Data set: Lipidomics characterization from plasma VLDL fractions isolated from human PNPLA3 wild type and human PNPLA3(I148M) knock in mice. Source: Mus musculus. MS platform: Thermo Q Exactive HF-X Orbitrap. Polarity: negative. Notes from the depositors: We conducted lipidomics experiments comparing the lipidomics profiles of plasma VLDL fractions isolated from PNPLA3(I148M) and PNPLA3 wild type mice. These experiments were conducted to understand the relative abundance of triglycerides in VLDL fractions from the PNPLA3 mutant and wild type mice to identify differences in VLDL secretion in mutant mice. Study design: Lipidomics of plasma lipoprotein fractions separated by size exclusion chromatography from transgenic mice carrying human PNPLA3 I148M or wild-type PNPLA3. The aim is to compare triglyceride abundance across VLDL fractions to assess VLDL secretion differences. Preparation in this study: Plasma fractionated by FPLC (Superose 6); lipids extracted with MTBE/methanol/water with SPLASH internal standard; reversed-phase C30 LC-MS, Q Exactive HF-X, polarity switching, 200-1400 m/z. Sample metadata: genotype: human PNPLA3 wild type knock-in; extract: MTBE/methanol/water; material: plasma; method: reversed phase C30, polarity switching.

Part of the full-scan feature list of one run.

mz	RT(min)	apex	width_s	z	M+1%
756.9452	16.05	1.0e5	81	-	-
357.1530	16.06	8.3e4	9	-	-
610.8429	16.06	7.0e4	32	-	-
228.9053	16.06	6.9e4	11	-	-
229.1081	16.06	6.0e4	9	-	-
709.6481	16.08	9.3e4	4	-	-
414.1248	16.08	9.2e4	10	-	-
245.9890	16.08	5.6e4	4	-	-
358.0869	16.09	7.0e4	25	-	-
248.9322	16.11	1.1e5	6	-	-
248.7296	16.12	8.0e4	8	-	-
230.0975	16.12	5.0e4	13	-	-
456.8985	16.14	4.9e4	9	-	-
219.0984	16.15	6.4e4	5	-	-
202.9179	16.17	1.1e5	71	-	-
290.1195	16.17	9.7e4	43	-	-
536.9294	16.18	9.3e4	6	-	-
287.0695	16.18	8.3e4	36	-	-
371.9016	16.19	7.6e4	23	-	-
616.8699	16.19	5.8e4	6	-	-
230.0414	16.21	8.4e4	5	-	-
582.9085	16.22	8.4e4	19	-	-
224.8123	16.22	8.1e4	3	-	-
337.9064	16.22	6.9e4	19	-	-
458.8945	16.22	6.5e4	8	-	-
411.3844	16.22	6.1e4	10	-	-
677.5452	16.24	9.8e4	11	-	-
609.5585	16.25	1.2e5	8	-	-
455.1519	16.25	6.0e4	6	-	-
208.0726	16.27	9.5e4	21	-	-
300.0813	16.27	6.8e4	6	-	-
442.8946	16.28	5.3e4	14	-	-
209.9264	16.28	5.2e4	8	-	-
249.0094	16.30	1.9e5	10	-	-
362.9416	16.30	8.9e4	25	-	-
262.9895	16.30	8.1e4	31	-	-
582.8817	16.31	8.7e4	37	-	-
762.6031	16.31	8.6e4	4	-	-
219.0984	16.31	7.8e4	8	-	-
399.9600	16.31	6.4e4	15	-	-
743.5956	16.31	6.4e4	6	-	-
218.0781	16.33	1.0e5	51	-	-
249.1194	16.33	9.9e4	36	-	-
285.9092	16.33	9.3e4	49	-	-
248.7299	16.34	1.2e5	19	-	-
216.1178	16.34	9.7e4	29	-	-
484.9548	16.34	7.1e4	12	-	-
329.1584	16.34	6.4e4	14	-	-
467.9480	16.36	8.1e4	31	-	-
509.4942	16.36	7.5e4	29	-	-
535.9350	16.36	6.9e4	11	-	-
514.9207	16.36	5.6e4	8	-	-
499.4357	16.36	5.5e4	9	-	-
259.9358	16.36	5.2e4	5	-	-
357.1528	16.37	8.0e4	11	-	-
346.9974	16.37	7.6e4	19	-	-
244.1066	16.37	5.5e4	6	-	-
248.8274	16.39	1.1e5	22	-	-
550.9451	16.39	9.8e4	17	-	-
315.0824	16.39	8.4e4	10	-	-
414.1247	16.39	7.9e4	32	-	-
247.9835	16.39	7.7e4	11	-	-
731.6221	16.39	7.4e4	6	-	-
656.8872	16.39	5.8e4	15	-	-
523.5103	16.40	4.6e4	8	-	-
656.8228	16.42	1.1e5	86	-	-
709.6474	16.42	9.0e4	16	-	-
701.5844	16.42	8.6e4	52	-	-
202.9179	16.45	1.1e5	26	-	-
235.9196	16.45	8.1e4	6	-	-
439.8891	16.45	7.0e4	23	-	-
602.8547	16.45	6.5e4	5	-	-
393.9435	16.45	5.6e4	10	-	-
421.9426	16.46	7.0e4	9	-	-
209.1542	16.46	6.8e4	6	-	-
536.8638	16.48	7.9e4	18	-	-
652.8287	16.49	7.5e4	16	-	-
413.0906	16.49	6.5e4	13	-	-
399.9599	16.51	8.9e4	11	-	-
624.8580	16.51	8.7e4	6	-	-
249.0143	16.51	8.2e4	8	-	-
232.9320	16.52	8.4e4	15	-	-
616.8703	16.55	7.0e4	10	-	-
396.8915	16.55	5.1e4	10	-	-
266.9106	16.58	7.3e4	14	-	-
457.1669	16.58	6.0e4	17	-	-
386.1296	16.58	5.7e4	4	-	-
304.9143	16.60	1.1e5	56	-	-
209.1542	16.60	7.2e4	5	-	-
203.0601	16.60	6.8e4	13	-	-
249.1169	16.61	1.2e5	133	-	-
250.1592	16.61	9.0e4	15	-	-
507.2075	16.62	7.9e4	5	-	-
427.9715	16.64	5.7e4	9	-	-
483.4426	16.65	1.1e5	23	-	-
317.0967	16.65	9.8e4	52	-	-
362.8760	16.67	1.1e5	68	-	-
228.9054	16.67	7.1e4	6	-	-
731.6235	16.67	6.3e4	9	-	-
568.8927	16.70	9.9e4	16	-	-
